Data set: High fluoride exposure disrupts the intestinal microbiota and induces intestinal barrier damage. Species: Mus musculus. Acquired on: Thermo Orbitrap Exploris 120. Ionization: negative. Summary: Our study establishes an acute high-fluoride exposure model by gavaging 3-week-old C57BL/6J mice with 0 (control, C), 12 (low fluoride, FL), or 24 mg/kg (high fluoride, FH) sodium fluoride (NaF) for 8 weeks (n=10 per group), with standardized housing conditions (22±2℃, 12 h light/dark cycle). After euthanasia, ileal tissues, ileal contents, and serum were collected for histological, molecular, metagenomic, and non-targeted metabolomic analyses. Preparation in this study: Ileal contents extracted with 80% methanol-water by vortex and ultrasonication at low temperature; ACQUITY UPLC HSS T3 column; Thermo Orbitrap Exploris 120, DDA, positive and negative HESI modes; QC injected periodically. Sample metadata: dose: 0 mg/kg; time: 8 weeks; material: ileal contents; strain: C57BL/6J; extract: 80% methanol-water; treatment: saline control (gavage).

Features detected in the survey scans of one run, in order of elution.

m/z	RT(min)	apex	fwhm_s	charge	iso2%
520.302	5.45	8.3e5	4	1	-
578.218	5.45	5.0e5	4	1	-
482.252	5.46	2.1e6	12	-	-
510.184	5.46	1.3e6	4	1	-
422.257	5.46	6.4e5	3	1	-
409.343	5.46	4.5e5	2	-	-
539.322	5.46	1.0e6	4	-	-
868.568	5.46	9.5e5	2	1	-
479.319	5.46	4.6e5	24	-	-
612.330	5.47	1.7e6	3	1	-
580.327	5.47	9.9e5	4	-	-
500.278	5.47	7.9e5	3	1	-
626.332	5.47	9.7e5	3	1	-
538.352	5.47	8.6e5	2	1	-
383.352	5.47	7.2e5	47	-	-
576.203	5.47	6.9e5	2	1	-
483.254	5.47	5.0e5	12	-	-
311.222	5.47	1.1e6	3	-	-
485.326	5.48	2.7e6	3	1	6
116.931	5.48	4.7e5	1	-	-
115.920	5.48	3.6e6	1	-	-
588.330	5.48	1.5e6	2	1	-
636.260	5.48	1.5e6	2	1	-
554.301	5.48	7.7e5	1	1	30
470.348	5.48	7.4e5	2	-	-
309.206	5.48	5.3e5	4	-	-
582.509	5.48	4.7e5	18	-	-
371.254	5.49	2.4e6	2	1	-
449.290	5.49	9.9e5	3	1	-
351.230	5.49	5.1e5	1	-	-
91.004	5.50	3.1e6	6	-	-
910.616	5.50	2.3e6	2	1	19
707.545	5.50	7.9e5	2	1	-
463.288	5.50	6.5e5	28	-	-
763.543	5.50	5.6e5	2	1	-
471.311	5.50	1.0e6	6	-	-
471.179	5.50	8.2e5	3	1	-
800.513	5.50	5.7e5	36	-	-
795.577	5.50	4.9e5	2	1	-
617.464	5.50	4.8e5	5	-	-
805.558	5.51	3.3e6	3	1	19
489.215	5.51	1.3e6	3	1	-
784.544	5.51	1.3e6	1	-	-
799.571	5.51	1.2e6	3	1	-
866.502	5.51	1.1e6	4	1	-
87.063	5.51	9.4e5	2	-	-
863.603	5.51	8.4e5	3	1	21
377.199	5.51	7.5e5	9	-	-
279.127	5.51	6.2e5	4	-	-
877.619	5.51	5.7e5	2	1	-
532.208	5.51	5.6e5	3	-	-
492.763	5.51	5.1e5	3	-	-
335.189	5.51	4.5e5	10	-	-
87.176	5.51	3.0e6	2	-	-
907.595	5.51	1.9e6	3	1	-
87.288	5.51	8.0e5	2	-	-
883.501	5.51	7.2e5	3	1	-
577.374	5.51	6.8e5	3	-	-
857.596	5.52	2.6e6	3	1	20
531.203	5.52	8.6e5	4	-	-
699.380	5.52	6.6e5	4	1	-
811.550	5.52	6.3e5	3	-	-
507.205	5.52	4.9e5	4	-	-
923.495	5.52	4.5e5	3	1	-
591.135	5.52	2.8e6	3	1	20
447.241	5.52	1.6e6	6	-	-
489.194	5.52	1.1e6	3	1	-
425.245	5.52	8.3e5	3	-	-
194.905	5.52	7.1e5	3	-	-
467.311	5.52	6.1e5	22	-	-
510.184	5.53	1.4e6	4	1	35
279.766	5.53	1.1e6	4	1	36
520.302	5.53	8.2e5	4	-	-
429.231	5.53	4.6e5	7	-	-
459.272	5.53	2.1e6	4	1	-
552.127	5.53	1.1e6	4	1	110
200.859	5.53	8.5e5	10	-	-
516.149	5.54	4.8e5	4	-	-
449.243	5.54	5.2e5	4	-	-
306.207	5.54	6.5e5	2	1	-
844.570	5.54	6.0e5	1	1	-
193.815	5.54	5.3e5	20	-	-
515.206	5.55	1.5e6	2	1	-
552.203	5.55	8.1e5	3	1	-
295.140	5.55	7.0e5	2	-	-
316.778	5.55	5.6e5	4	-	-
847.608	5.55	1.3e6	2	1	23
234.819	5.55	7.2e5	3	-	-
349.237	5.56	3.3e6	2	1	-
555.241	5.56	1.2e6	2	1	-
419.256	5.56	1.0e6	37	-	-
615.316	5.56	8.9e5	2	1	-
616.158	5.56	5.4e5	2	1	97
449.163	5.56	4.6e5	2	1	-
523.303	5.56	4.4e5	3	-	-
295.227	5.56	2.3e6	3	1	-
253.180	5.56	9.5e5	3	-	-
574.215	5.57	5.2e5	3	-	-
317.212	5.57	4.7e5	7	-	-
504.368	5.57	8.9e5	2	1	-
608.317	5.58	5.0e5	3	1	-
91.004	5.58	2.6e6	2	-	-
612.260	5.58	2.4e6	3	1	12
530.301	5.58	1.2e6	3	1	32
638.279	5.58	7.8e5	2	1	-
640.254	5.58	6.6e5	3	1	15
762.572	5.59	1.0e6	9	-	-
649.343	5.59	7.7e5	3	1	-
552.330	5.59	6.5e5	3	1	-
329.215	5.59	6.1e5	2	1	-
192.928	5.59	4.6e5	8	-	-
449.326	5.60	1.1e6	3	1	-
495.332	5.60	1.0e6	3	1	-
619.421	5.60	6.6e5	9	-	-
411.147	5.60	6.3e5	2	1	-
428.283	5.60	5.3e5	2	1	-
763.576	5.60	5.1e5	9	-	-
371.152	5.61	1.2e6	3	1	-
611.379	5.61	5.7e5	5	1	-
771.310	5.61	1.9e6	2	1	15
689.351	5.61	1.1e6	2	1	38
623.379	5.61	1.0e6	2	1	-
201.802	5.62	1.2e6	19	-	-
606.510	5.62	5.5e5	35	-	-
77.710	5.62	5.1e5	2	-	-
91.004	5.62	2.7e6	6	-	-
341.244	5.62	1.2e6	3	1	-
502.293	5.63	4.5e5	3	1	-
725.395	5.64	1.9e6	3	1	12
447.311	5.64	1.9e6	2	1	-
493.316	5.64	1.7e6	2	1	-
520.266	5.64	1.4e6	2	1	-
844.570	5.64	4.9e5	2	1	-
905.562	5.65	2.4e6	2	1	13
153.868	5.65	2.0e6	21	-	-
155.865	5.65	1.4e6	22	-	-
590.346	5.65	8.4e5	2	1	-
598.208	5.65	6.4e5	2	1	66
886.616	5.66	1.0e6	4	-	-
129.936	5.66	7.6e5	5	-	-
173.926	5.67	1.3e6	8	-	-
623.342	5.67	1.2e6	4	-	-
581.332	5.67	4.5e5	3	-	-
608.317	5.67	1.4e6	4	1	9
557.319	5.67	5.6e5	4	-	-
640.255	5.68	3.3e6	4	-	-
480.308	5.68	2.5e6	3	1	5
614.263	5.68	1.1e6	4	1	-
688.260	5.68	6.9e5	4	-	-
887.620	5.68	5.4e5	4	1	-
686.260	5.68	4.8e5	4	-	-
89.024	5.68	1.3e6	35	-	-
610.265	5.69	5.4e5	4	-	-
641.257	5.69	1.3e6	4	-	-
533.301	5.69	6.1e5	3	-	-
964.627	5.69	5.9e5	2	1	-
395.152	5.69	1.3e6	3	1	-
239.067	5.69	6.0e5	3	-	-
488.247	5.70	1.0e6	3	1	-
436.317	5.70	5.9e5	2	1	-
355.259	5.71	2.3e6	3	1	-
583.327	5.71	1.9e6	2	1	11
529.300	5.71	1.6e6	3	-	-
455.185	5.71	5.2e5	2	1	-
391.236	5.71	4.8e5	2	1	29
712.185	5.71	4.5e5	4	1	-
471.311	5.72	1.5e6	3	1	-
637.395	5.73	1.6e6	3	1	9
343.227	5.73	1.3e6	10	1	-
523.311	5.73	5.7e5	4	-	-
483.311	5.73	1.8e6	3	1	-
311.222	5.73	5.4e5	5	1	-
91.004	5.74	2.2e6	5	-	-
725.395	5.74	1.7e6	3	1	13
529.222	5.74	1.2e6	3	1	10
375.253	5.74	4.7e5	3	1	-
593.478	5.74	3.3e6	7	1	-
319.227	5.74	1.0e6	4	1	-
363.253	5.74	9.5e5	2	1	-
561.327	5.76	1.1e6	2	1	-
190.928	5.76	8.0e5	6	-	-
339.253	5.76	5.6e5	2	1	-
316.778	5.76	4.8e5	4	1	25
475.306	5.76	9.6e5	2	1	-
501.321	5.77	2.7e6	2	1	8
461.253	5.77	1.2e6	4	1	-
407.293	5.77	9.9e5	2	1	-
617.369	5.77	5.8e5	2	1	-
116.932	5.77	4.5e5	2	-	-
314.139	5.77	4.4e5	2	-	-
578.218	5.78	1.4e6	3	1	10
355.227	5.78	6.5e5	2	1	-
610.504	5.78	5.7e5	2	1	-
444.311	5.78	3.5e6	2	1	-
753.567	5.78	1.3e6	3	1	18
544.237	5.78	8.2e5	2	1	-
445.173	5.78	8.1e5	4	-	-
498.354	5.78	8.0e5	2	1	-
279.767	5.78	4.8e5	4	-	-
458.084	5.79	2.6e6	3	-	-
